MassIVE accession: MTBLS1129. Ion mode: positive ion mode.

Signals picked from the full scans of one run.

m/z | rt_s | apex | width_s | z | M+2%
255.010 | 295 | 3.1e3 | 3 | - | -
255.942 | 296 | 1.2e4 | 15 | - | -
257.979 | 297 | 3.3e3 | 5 | - | -
218.974 | 297 | 3.2e3 | 6 | - | -
348.078 | 297 | 7.9e3 | 4 | 2 | -
557.161 | 297 | 4.2e3 | 4 | 1 | -
700.130 | 298 | 1.3e4 | 3 | 1 | 10
656.172 | 298 | 3.5e3 | 3 | 1 | -
684.162 | 298 | 1.1e4 | 3 | 1 | 12
344.219 | 298 | 6.9e3 | 3 | 1 | -
336.570 | 298 | 6.6e3 | 4 | - | -
357.084 | 298 | 8.5e3 | 5 | 2 | -
385.309 | 299 | 5.1e3 | 2 | - | -
245.077 | 299 | 6.2e3 | 3 | - | -
385.303 | 299 | 5.6e3 | 3 | 1 | -
149.023 | 299 | 3.1e3 | 2 | - | -
198.939 | 301 | 1.6e4 | 3 | 1 | -
316.055 | 301 | 1.4e4 | 1 | - | -
318.876 | 301 | 1.3e4 | 2 | - | -
188.917 | 301 | 1.2e4 | 1 | - | -
231.907 | 301 | 9.3e3 | 25 | - | -
151.034 | 301 | 9.2e3 | 105 | - | -
100.110 | 301 | 5.0e3 | 2 | - | -
77.038 | 301 | 4.9e3 | 1 | - | -
167.012 | 301 | 1.6e4 | 119 | - | -
255.945 | 301 | 1.2e4 | 15 | - | -
254.246 | 302 | 4.8e3 | 3 | - | -
260.238 | 302 | 4.6e3 | 2 | - | -
123.040 | 303 | 1.3e4 | 128 | - | -
219.899 | 303 | 3.8e3 | 6 | - | -
200.237 | 303 | 1.6e4 | 3 | 1 | -
218.977 | 303 | 3.0e3 | 6 | - | -
82.014 | 304 | 6.5e3 | 128 | - | -
236.999 | 304 | 5.4e3 | 11 | - | -
265.140 | 304 | 3.3e3 | 3 | - | -
603.534 | 304 | 3.4e3 | 19 | - | -
288.287 | 305 | 1.7e4 | 3 | 1 | -
301.077 | 305 | 3.5e3 | 3 | - | -
273.951 | 305 | 3.2e3 | 16 | - | -
288.291 | 305 | 1.8e4 | 3 | 1 | -
255.942 | 305 | 1.1e4 | 4 | - | -
443.232 | 305 | 4.0e3 | 3 | - | -
218.151 | 306 | 5.4e3 | 24 | - | -
225.911 | 306 | 3.8e3 | 27 | - | -
286.144 | 306 | 3.0e3 | 3 | - | -
491.229 | 306 | 2.2e4 | 2 | 1 | 54
535.205 | 306 | 1.0e4 | 3 | - | -
318.103 | 306 | 9.7e3 | 3 | 1 | 46
282.903 | 306 | 3.8e3 | 3 | - | -
537.205 | 307 | 1.1e4 | 3 | 1 | -
318.107 | 307 | 9.2e3 | 2 | 1 | 48
176.553 | 307 | 3.8e3 | 37 | - | -
219.896 | 307 | 3.6e3 | 6 | - | -
237.002 | 307 | 5.1e3 | 2 | - | -
156.040 | 308 | 1.0e4 | 260 | - | -
257.975 | 308 | 3.4e3 | 11 | - | -
254.246 | 308 | 1.9e4 | 3 | - | -
214.251 | 309 | 8.9e3 | 3 | - | -
256.954 | 310 | 3.9e3 | 22 | - | -
368.278 | 310 | 3.5e3 | 3 | - | -
329.003 | 310 | 3.5e3 | 4 | - | -
350.987 | 310 | 8.0e3 | 4 | - | -
348.986 | 310 | 7.8e3 | 4 | - | -
134.116 | 310 | 6.2e3 | 125 | - | -
475.242 | 310 | 5.1e3 | 3 | 1 | -
147.035 | 310 | 4.2e3 | 40 | - | -
219.899 | 310 | 4.0e3 | 12 | - | -
327.006 | 310 | 3.8e3 | 4 | - | -
388.304 | 311 | 3.5e3 | 3 | - | -
327.177 | 311 | 5.0e3 | 3 | - | -
790.557 | 311 | 3.7e3 | 41 | - | -
289.104 | 312 | 3.3e3 | 4 | - | -
228.267 | 312 | 6.0e3 | 3 | - | -
605.545 | 312 | 4.9e3 | 4 | - | -
255.942 | 312 | 1.2e4 | 8 | - | -
236.999 | 312 | 5.5e3 | 11 | - | -
255.010 | 313 | 3.5e3 | 9 | - | -
344.277 | 313 | 1.0e4 | 3 | 1 | -
219.896 | 314 | 3.5e3 | 3 | - | -
56.966 | 315 | 3.5e3 | 112 | - | -
110.008 | 315 | 1.7e4 | 110 | - | -
257.975 | 315 | 3.2e3 | 2 | - | -
231.907 | 316 | 6.6e3 | 5 | - | -
603.536 | 316 | 4.1e3 | 13 | - | -
839.462 | 316 | 3.1e3 | 3 | - | -
238.216 | 317 | 5.4e3 | 4 | - | -
129.978 | 317 | 3.9e3 | 129 | - | -
217.104 | 318 | 3.2e3 | 15 | - | -
229.139 | 319 | 3.8e3 | 15 | - | -
298.273 | 319 | 8.5e3 | 2 | 1 | -
174.127 | 319 | 1.2e4 | 3 | 1 | -
320.253 | 319 | 4.4e3 | 3 | - | -
369.309 | 319 | 4.3e3 | 1 | 1 | -
324.237 | 320 | 7.0e3 | 3 | 1 | -
301.074 | 320 | 3.6e3 | 31 | - | -
173.928 | 320 | 3.0e3 | 128 | - | -
209.190 | 320 | 4.5e3 | 5 | - | -
126.995 | 321 | 5.0e3 | 3 | - | -
219.899 | 321 | 3.7e3 | 2 | - | -
255.942 | 321 | 1.1e4 | 3 | - | -
236.999 | 321 | 5.3e3 | 7 | - | -
168.024 | 321 | 5.0e3 | 42 | - | -
176.553 | 321 | 3.4e3 | 60 | - | -
256.954 | 322 | 3.9e3 | 10 | - | -
231.907 | 322 | 7.0e3 | 3 | - | -
453.176 | 322 | 3.6e3 | 3 | - | -
603.533 | 323 | 4.1e3 | 15 | 1 | -
282.903 | 323 | 4.1e3 | 8 | - | -
185.114 | 323 | 7.2e3 | 122 | - | -
169.045 | 324 | 3.1e3 | 124 | - | -
373.310 | 324 | 3.1e3 | 3 | - | -
453.167 | 325 | 6.8e3 | 5 | - | -
415.209 | 325 | 6.6e3 | 4 | 1 | -
219.899 | 325 | 3.3e3 | 5 | - | -
437.193 | 325 | 2.3e4 | 3 | 1 | -
125.085 | 325 | 3.6e3 | 13 | - | -
282.903 | 326 | 3.5e3 | 3 | - | -
268.264 | 326 | 8.5e3 | 3 | - | -
346.199 | 326 | 1.8e4 | 3 | 1 | -
126.991 | 326 | 4.8e3 | 8 | - | -
482.320 | 327 | 4.3e3 | 3 | - | -
521.218 | 327 | 3.9e3 | 2 | - | -
459.465 | 327 | 2.3e4 | 3 | 1 | -
159.077 | 327 | 7.5e3 | 3 | - | -
307.126 | 327 | 5.9e3 | 3 | - | -
325.138 | 327 | 5.7e3 | 3 | - | -
237.002 | 327 | 5.0e3 | 3 | - | -
255.010 | 327 | 3.5e3 | 13 | - | -
115.962 | 328 | 5.9e3 | 58 | - | -
219.896 | 328 | 3.5e3 | 2 | - | -
370.294 | 329 | 1.0e4 | 3 | - | -
395.326 | 329 | 3.8e3 | 3 | 1 | -
337.234 | 329 | 6.1e3 | 6 | - | -
293.208 | 330 | 8.5e3 | 6 | 1 | -
393.307 | 330 | 7.4e3 | 3 | 1 | -
468.309 | 330 | 6.2e3 | 3 | - | -
371.326 | 330 | 5.3e3 | 2 | - | -
282.903 | 330 | 4.2e3 | 27 | - | -
88.952 | 331 | 2.3e4 | 2 | - | -
188.920 | 331 | 1.5e4 | 1 | - | -
318.878 | 331 | 1.2e4 | 3 | - | -
231.907 | 331 | 9.0e3 | 11 | - | -
273.955 | 331 | 6.2e3 | 5 | - | -
77.037 | 331 | 4.9e3 | 1 | - | -
212.072 | 331 | 4.3e3 | 2 | - | -
259.988 | 331 | 3.6e3 | 2 | - | -
539.209 | 331 | 1.2e4 | 3 | - | -
627.534 | 331 | 5.4e3 | 105 | - | -
257.975 | 331 | 3.2e3 | 5 | - | -
218.151 | 332 | 4.8e3 | 4 | - | -
255.942 | 332 | 1.4e4 | 7 | - | -
318.297 | 332 | 1.2e4 | 4 | 1 | -
229.139 | 332 | 4.1e3 | 14 | - | -
255.945 | 333 | 1.2e4 | 3 | - | -
126.989 | 333 | 4.8e3 | 5 | - | -
272.200 | 333 | 8.9e3 | 3 | - | -
239.966 | 333 | 8.4e3 | 211 | 1 | -
256.168 | 333 | 3.3e3 | 3 | - | -
156.040 | 333 | 9.6e3 | 55 | 2 | -
605.550 | 334 | 6.0e3 | 46 | 1 | -
272.933 | 334 | 8.5e3 | 11 | - | -
185.111 | 335 | 6.5e3 | 3 | - | -
455.383 | 335 | 9.1e3 | 3 | 1 | -
603.529 | 335 | 3.7e3 | 2 | - | -
301.074 | 335 | 3.4e3 | 9 | - | -
255.942 | 336 | 1.1e4 | 7 | - | -
175.132 | 337 | 7.2e3 | 3 | - | -
603.534 | 337 | 4.4e3 | 31 | - | -
382.316 | 337 | 1.5e4 | 3 | 1 | -
104.106 | 337 | 1.7e4 | 5 | 1 | -
253.629 | 337 | 1.5e4 | 3 | 2 | -
490.289 | 337 | 5.9e3 | 3 | 1 | -
396.313 | 337 | 4.8e3 | 3 | - | -
552.261 | 337 | 4.1e3 | 3 | 1 | -
149.058 | 337 | 3.2e3 | 2 | - | -
253.633 | 338 | 1.5e4 | 3 | 2 | -
215.092 | 338 | 5.3e3 | 69 | - | -
303.191 | 338 | 3.2e3 | 3 | - | -
319.158 | 339 | 4.2e3 | 3 | - | -
256.954 | 339 | 3.6e3 | 22 | - | -
350.254 | 339 | 5.2e3 | 8 | - | -
437.191 | 339 | 3.6e3 | 28 | - | -
282.277 | 339 | 3.4e3 | 4 | - | -
518.322 | 340 | 2.2e4 | 3 | 1 | -
278.638 | 340 | 7.4e3 | 3 | - | -
228.267 | 341 | 8.9e3 | 3 | - | -
325.196 | 341 | 4.0e3 | 4 | - | -
231.907 | 342 | 6.4e3 | 10 | - | -
284.292 | 343 | 1.0e4 | 1 | - | -
252.266 | 343 | 6.5e3 | 2 | - | -
264.268 | 343 | 5.5e3 | 3 | - | -
147.035 | 343 | 4.2e3 | 37 | - | -
322.270 | 343 | 1.4e4 | 3 | 1 | -
218.148 | 343 | 4.0e3 | 6 | - | -
266.284 | 343 | 3.3e3 | 3 | - | -
229.139 | 344 | 4.4e3 | 6 | - | -
344.874 | 344 | 3.0e3 | 15 | - | -
149.058 | 344 | 7.3e3 | 3 | - | -
225.911 | 344 | 4.3e3 | 38 | - | -
290.141 | 345 | 6.7e3 | 3 | - | -
